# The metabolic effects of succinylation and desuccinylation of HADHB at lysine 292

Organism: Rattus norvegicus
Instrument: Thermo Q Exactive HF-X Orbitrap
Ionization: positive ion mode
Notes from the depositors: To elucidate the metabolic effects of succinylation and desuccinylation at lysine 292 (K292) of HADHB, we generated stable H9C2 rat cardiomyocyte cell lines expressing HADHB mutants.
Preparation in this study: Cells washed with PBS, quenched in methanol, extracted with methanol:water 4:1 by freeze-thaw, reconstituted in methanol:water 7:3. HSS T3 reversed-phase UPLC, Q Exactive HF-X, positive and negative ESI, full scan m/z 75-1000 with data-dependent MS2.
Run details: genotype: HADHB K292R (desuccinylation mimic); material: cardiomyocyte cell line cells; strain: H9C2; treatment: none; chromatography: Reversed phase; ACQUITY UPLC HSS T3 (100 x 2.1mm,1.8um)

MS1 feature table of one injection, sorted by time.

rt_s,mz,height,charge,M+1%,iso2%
205,126.0917,8.8e5,-,-,-
205,298.1079,8.1e5,-,-,-
206,514.2866,4.1e6,3,72,-
206,838.0762,2.4e6,-,-,-
206,609.8485,2.2e6,-,-,-
206,505.4944,1.6e6,-,-,-
206,170.0814,1.4e6,-,-,-
206,631.0877,1.2e6,-,-,-
206,610.3425,1.2e6,-,-,-
206,621.9405,9.1e5,-,-,-
207,407.2014,9.0e6,2,51,-
207,481.2118,3.3e6,1,21,-
207,241.1091,3.2e6,-,-,-
207,838.4141,1.8e6,-,-,-
207,692.3672,1.7e6,-,-,-
207,671.5921,1.7e6,-,-,-
207,742.0546,1.2e6,-,-,-
207,177.1119,1.2e6,-,-,-
207,332.2179,1.2e6,-,-,-
207,826.3727,1.2e6,-,-,-
207,826.5772,1.2e6,-,-,-
207,111.5190,1.0e6,-,-,-
207,260.1862,9.0e5,-,-,-
207,529.2885,6.0e6,2,59,-
207,199.0946,3.5e6,-,-,-
207,505.2925,8.6e5,-,-,-
207,138.0549,8.4e5,-,-,-
207,98.0142,8.0e5,-,-,-
207,612.1815,7.5e5,-,-,-
207,239.1256,7.5e5,-,-,-
208,395.4731,7.6e6,-,-,-
208,558.4538,3.0e6,-,-,-
208,586.3111,2.4e6,-,-,-
208,500.2783,1.8e6,3,61,-
208,617.9960,1.8e6,-,-,-
208,526.9630,1.6e6,-,-,-
208,558.5969,1.5e6,-,-,-
208,505.6943,1.4e6,-,-,-
208,692.1994,1.1e6,-,-,-
208,522.7727,1.1e6,-,-,-
208,651.1961,1.0e6,3,122,-
208,770.9058,8.5e5,-,-,-
208,250.1104,8.4e5,-,-,-
209,683.7191,4.8e6,3,123,-
209,423.2323,3.0e6,-,-,-
209,533.3046,2.6e6,3,66,-
209,468.2653,2.1e6,2,55,-
209,395.9754,1.8e6,-,-,-
209,632.5455,1.5e6,-,-,-
209,618.6634,1.1e6,-,-,-
209,423.5611,1.1e6,-,-,-
209,195.0998,1.0e6,-,-,-
209,199.1326,9.6e5,-,-,-
209,269.1354,8.7e5,-,-,-
210,577.3224,8.4e6,3,100,-
210,558.3127,3.2e6,-,-,-
210,387.1432,2.6e6,1,35,-
210,726.4348,2.4e6,2,80,-
210,566.3220,1.7e6,-,-,-
210,558.7440,1.3e6,-,-,-
210,356.5361,1.3e6,3,69,-
210,486.4287,1.1e6,-,-,-
210,442.7204,1.0e6,-,-,-
210,558.1705,1.0e6,-,-,-
210,149.1174,9.6e5,-,-,-
210,531.3002,9.2e5,-,-,-
210,530.7157,8.2e5,-,-,-
210,564.3579,4.2e6,1,25,-
210,583.3022,3.7e6,-,-,-
210,525.6141,3.0e6,3,61,-
210,441.0898,2.2e6,-,-,-
210,558.0573,2.2e6,-,-,-
210,580.3046,1.7e6,-,-,-
210,799.4074,1.2e6,-,-,-
210,703.3629,1.1e6,-,-,-
210,290.1425,1.1e6,-,-,-
210,552.2511,1.0e6,-,-,-
210,588.8079,1.0e6,-,-,-
210,865.9806,8.7e5,-,-,-
210,372.2584,8.3e5,-,-,-
210,718.0457,7.4e5,-,-,-
211,439.8391,2.8e6,-,-,-
211,439.4385,2.6e6,-,-,-
211,549.2966,1.7e6,-,-,-
211,777.9385,1.5e6,-,-,-
211,622.9640,1.4e6,3,126,-
211,128.0531,1.2e6,-,-,-
211,708.4052,1.1e6,-,-,-
211,88.2807,8.8e5,-,-,-
211,270.1119,8.6e5,-,-,-
211,136.9403,8.4e5,-,-,-
211,197.1170,8.0e5,-,-,-
212,549.8074,4.1e6,2,83,-
212,129.0914,1.8e6,-,-,-
212,640.3276,1.7e6,2,77,-
212,777.4463,1.5e6,-,-,-
212,88.2772,1.5e6,-,-,-
212,727.3772,1.3e6,-,-,-
212,604.3223,1.2e6,-,-,-
212,263.0846,1.1e6,-,-,-
212,403.2508,7.7e5,-,-,-
213,439.6369,3.3e6,-,-,-
213,114.0377,2.5e6,-,-,-
213,604.8096,1.8e6,2,65,-
213,740.9387,1.7e6,-,-,-
213,174.0586,1.2e6,-,-,-
213,311.1225,9.6e5,-,-,-
213,160.0429,8.0e6,-,-,-
213,375.0997,5.2e6,1,20,-
213,335.1062,4.1e6,-,-,-
213,658.3546,2.2e6,-,-,-
213,705.8727,2.0e6,2,94,-
213,727.0523,1.8e6,-,-,-
213,502.9557,8.5e5,-,-,-
214,669.5673,7.0e6,1,18,-
214,519.2948,6.8e6,-,-,-
214,309.1810,3.8e6,-,-,-
214,585.6485,2.5e6,-,-,-
214,407.8945,1.5e6,-,-,-
214,634.8666,1.4e6,-,-,-
214,152.0163,1.3e6,-,-,-
214,316.2241,1.2e6,-,-,-
214,440.0376,1.2e6,-,-,-
214,503.1208,9.4e5,-,-,-
214,549.9664,7.4e5,-,-,-
214,206.0403,7.2e5,-,-,-
215,670.1701,7.2e6,-,-,-
215,670.3689,3.6e6,-,-,-
215,658.0658,2.1e6,-,-,-
215,403.9700,2.1e6,-,-,-
215,585.4728,2.0e6,3,152,-
215,836.9549,1.7e6,-,-,-
215,705.6210,1.6e6,2,120,-
215,528.6344,1.6e6,3,105,-
215,155.1181,1.4e6,-,-,-
215,443.0956,1.0e6,-,-,-
215,539.9631,9.9e5,-,-,-
215,91.5053,9.5e5,-,-,-
215,273.1346,9.3e5,-,-,-
215,440.7122,8.9e5,-,-,-
215,659.5623,7.9e5,-,-,-
215,516.5297,7.8e5,-,-,-
216,709.0432,2.3e6,3,129,-
216,398.9790,2.0e6,-,-,-
216,495.2812,1.9e6,-,-,-
216,128.1074,1.7e6,-,-,-
216,625.3051,1.7e6,-,-,-
216,624.9045,1.5e6,-,-,-
216,678.3662,9.8e5,-,-,-
216,403.7188,2.2e6,2,54,-
216,608.3870,2.1e6,-,-,-
216,877.4491,1.5e6,2,94,-
216,625.1061,1.3e6,-,-,-
216,658.2102,1.3e6,-,-,-
216,424.8263,1.2e6,-,-,-
216,624.7043,1.2e6,-,-,-
216,425.0245,1.0e6,-,-,-
216,123.0446,7.4e5,-,-,-
217,272.1318,5.7e6,-,-,-
217,672.7694,3.8e6,-,-,-
217,398.7263,2.2e6,2,53,-
217,255.1206,2.0e6,-,-,-
217,767.7452,1.2e6,-,-,-
217,257.1028,1.0e6,-,-,-
217,621.4401,1.0e6,-,-,-
217,612.1815,8.9e5,-,-,-
218,672.5718,3.3e6,-,-,-
218,672.9747,2.9e6,-,-,-
218,186.1365,2.2e6,-,-,-
218,673.3690,2.0e6,-,-,-
218,654.8967,1.7e6,2,80,-
218,734.3917,1.3e6,-,-,-
218,521.2947,1.2e6,-,-,-
218,594.1983,1.2e6,-,-,-
218,679.3657,1.1e6,-,-,-
218,603.3173,9.8e5,-,-,-
218,678.8691,7.7e5,-,-,-
219,588.1481,2.5e6,-,-,-
219,672.3677,2.1e6,-,-,-
219,427.9003,2.1e6,3,56,-
219,187.0455,1.9e6,-,-,-
219,375.2133,1.6e6,-,-,-
219,673.1710,1.5e6,-,-,-
219,588.4796,1.3e6,-,-,-
219,126.0332,1.0e6,-,-,-
219,623.3307,1.0e6,-,-,-
219,98.0141,7.7e5,-,-,-
219,537.9763,1.8e6,3,66,-
219,209.1159,9.0e5,-,-,-
220,436.1743,6.6e6,1,21,-
220,109.1015,4.8e6,-,-,-
220,523.3013,2.3e6,3,113,-
220,599.8281,2.3e6,-,-,-
220,588.3179,2.1e6,-,-,-
220,594.3233,1.9e6,-,-,-
220,594.0736,1.4e6,-,-,-
220,678.9361,1.2e6,-,-,-
220,173.1170,9.5e5,-,-,-
220,163.0865,9.3e5,-,-,-
221,810.0307,1.6e6,-,-,-
